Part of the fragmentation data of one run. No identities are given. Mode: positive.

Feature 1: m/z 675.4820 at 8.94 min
261.1472 1000; 209.1168 701; 265.1438 291; 262.1504 261; 489.3555 211; 275.1605 158; 331.2248 157; 675.4828 134; 673.4580 132; 233.1492 114

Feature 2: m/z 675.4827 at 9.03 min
261.1462 1000; 295.1521 292; 675.4847 240; 262.1512 183; 209.1159 181; 365.2304 141; 489.3519 107; 575.3926 85; 175.1111 66; 235.1344 58

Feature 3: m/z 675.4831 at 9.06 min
261.1477 1000; 295.1539 962; 675.4844 445; 209.1157 235; 365.2339 213; 262.1512 127; 296.1564 104; 332.2297 89; 331.2241 88; 367.2491 74

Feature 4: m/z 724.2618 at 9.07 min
683.2357 1000; 685.2353 417; 684.2378 306; 101.0734 112; 721.4955 107; 686.2410 95; 687.2328 43; 667.2023 41; 701.2455 32

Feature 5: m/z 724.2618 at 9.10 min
721.4919 1000; 683.2313 576; 722.4941 482; 720.4849 316; 685.2358 242; 197.1187 186; 211.1365 113; 431.3586 111; 432.3612 95; 667.2144 82

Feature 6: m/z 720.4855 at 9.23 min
720.4870 1000; 431.3529 144; 433.3712 82; 432.3601 57; 184.0741 35; 207.1036 29; 235.1320 21; 226.2534 20; 293.2510 19; 197.1215 17

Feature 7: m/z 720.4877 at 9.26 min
720.4880 1000; 335.2566 230; 184.0738 226; 718.4896 131; 432.3578 114; 429.2277 102; 433.3660 82; 429.3319 81; 717.5427 79; 207.1046 78

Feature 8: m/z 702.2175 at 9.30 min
355.0721 1000; 359.0291 783; 223.0635 708; 299.0636 544; 356.0736 487; 285.0109 304; 360.0272 266; 371.1018 223; 225.0439 221; 357.0696 194

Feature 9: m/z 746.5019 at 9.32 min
746.4995 1000; 457.3640 151; 744.4957 105; 459.3908 97; 184.0771 85; 458.3670 84; 249.1484 61; 349.2327 59; 124.0877 58; 458.4172 56

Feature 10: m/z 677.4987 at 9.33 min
221.1152 1000; 295.1518 565; 209.1154 286; 235.1300 232; 333.2420 137; 677.4949 135; 296.1623 134; 365.2293 130; 249.1446 121; 293.2054 106

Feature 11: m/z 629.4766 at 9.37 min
629.4755 1000; 627.4633 555; 349.2316 275; 331.2238 197; 319.2263 112; 335.2225 95; 332.2288 69; 350.2378 54; 102.0771 45; 250.1152 43

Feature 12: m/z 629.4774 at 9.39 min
629.4776 1000; 349.2372 285; 335.2201 138; 627.4607 86; 350.2385 55; 279.2311 39; 261.1095 34; 93.0645 33; 336.2182 31; 331.2226 29

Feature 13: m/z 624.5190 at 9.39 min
622.0308 1000; 540.0079 117; 477.9906 45; 558.0200 43

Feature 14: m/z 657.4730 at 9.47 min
657.4690 1000; 655.4555 374; 319.1958 164; 174.0553 145; 209.1128 103; 655.5145 102; 455.3640 92; 434.2958 85; 265.1439 83; 206.0971 78

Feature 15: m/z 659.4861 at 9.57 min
261.1468 1000; 659.4915 529; 657.4667 299; 265.1415 242; 331.2247 178; 209.1156 144; 262.1508 84; 279.1644 77; 347.2150 56; 147.1179 54

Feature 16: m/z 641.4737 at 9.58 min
641.4789 1000; 639.4626 450; 347.2197 412; 249.1465 170; 350.2442 124; 639.4000 118; 572.9250 102; 205.1242 101; 162.9071 97; 209.1145 95

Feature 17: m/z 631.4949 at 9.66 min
631.4924 1000; 349.2352 916; 629.4792 537; 350.2417 298; 277.2218 131; 141.0813 95; 331.2218 86; 235.1310 83; 628.4732 80; 296.1290 73

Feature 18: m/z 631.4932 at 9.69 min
631.4907 1000; 349.2366 526; 629.4780 336; 331.2227 117; 350.2395 110; 335.2205 65; 250.2449 43; 249.1470 37; 190.9074 36; 167.1388 34

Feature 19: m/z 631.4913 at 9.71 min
631.4912 1000; 349.2358 211; 629.4784 63; 163.1516 41; 350.2392 41; 235.1325 38; 307.2307 37; 487.3859 22; 628.5978 22; 125.0938 21

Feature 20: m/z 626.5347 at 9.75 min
623.0327 1000; 624.0364 733; 332.2373 113; 541.0048 111; 277.2169 99; 559.0298 96; 231.2102 84; 542.0193 82; 293.2509 78; 415.9750 77

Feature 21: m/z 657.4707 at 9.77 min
261.1452 1000; 657.4717 549; 235.1312 291; 277.1404 219; 331.2271 181; 209.1140 156; 262.1517 135; 348.2291 131; 332.2343 115; 655.4971 107

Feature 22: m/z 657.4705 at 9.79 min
261.1463 1000; 657.4701 598; 235.1312 578; 277.1411 241; 262.1492 231; 331.2276 207; 349.2327 169; 347.2202 135; 209.1140 104; 655.4908 91

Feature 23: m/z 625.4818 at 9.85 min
622.0303 1000; 623.0328 499; 540.0081 186; 625.4792 117; 623.4686 62; 477.9910 49; 541.0105 45; 558.0177 37; 415.9752 35; 475.9994 35

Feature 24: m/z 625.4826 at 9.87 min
622.0316 1000; 623.0339 447; 625.4803 157; 540.0083 145; 623.4612 73; 541.0077 69; 558.0110 50; 393.9722 44; 475.9975 37; 477.9916 36

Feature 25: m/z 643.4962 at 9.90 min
643.4914 1000; 641.4739 771; 349.2517 68; 300.0600 60; 329.2153 55; 347.2107 48; 348.2216 47; 157.9345 39; 175.0936 39; 233.1318 37

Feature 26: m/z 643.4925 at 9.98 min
643.4918 1000; 641.4745 562; 348.2178 57; 640.4506 55; 140.9048 51; 209.1142 47; 541.3820 45; 347.2256 43; 151.1607 41; 199.0959 39

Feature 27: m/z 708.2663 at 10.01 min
667.2373 1000; 669.2344 509; 668.2413 392; 651.2088 148; 670.2330 141; 653.2040 90; 708.2633 77; 667.7330 73; 687.2513 68; 383.0846 52

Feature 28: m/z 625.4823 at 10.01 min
622.0323 1000; 623.0342 485; 625.4799 294; 540.0073 150; 477.9924 89; 623.4628 62; 541.0087 61; 332.2335 54; 558.0158 52; 330.2169 37

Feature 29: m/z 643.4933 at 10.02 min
643.4949 1000; 641.4787 326; 349.2353 93; 170.0310 65; 242.8463 62; 346.2153 61; 174.1382 56; 282.9536 53; 640.4768 50; 526.4714 50

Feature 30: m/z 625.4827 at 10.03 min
622.0323 1000; 623.0355 484; 625.4821 283; 540.0071 117; 623.4675 92; 541.0083 63; 558.0167 51; 332.2324 48; 475.9940 47; 477.9901 45

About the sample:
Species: Mus musculus
Instrument: impact
This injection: extract: methanol-water (1:1); health: healthy; method: C18 RP-UHPLC, Bruker Maxis Impact, positive ESI; material: caecum tissue
Data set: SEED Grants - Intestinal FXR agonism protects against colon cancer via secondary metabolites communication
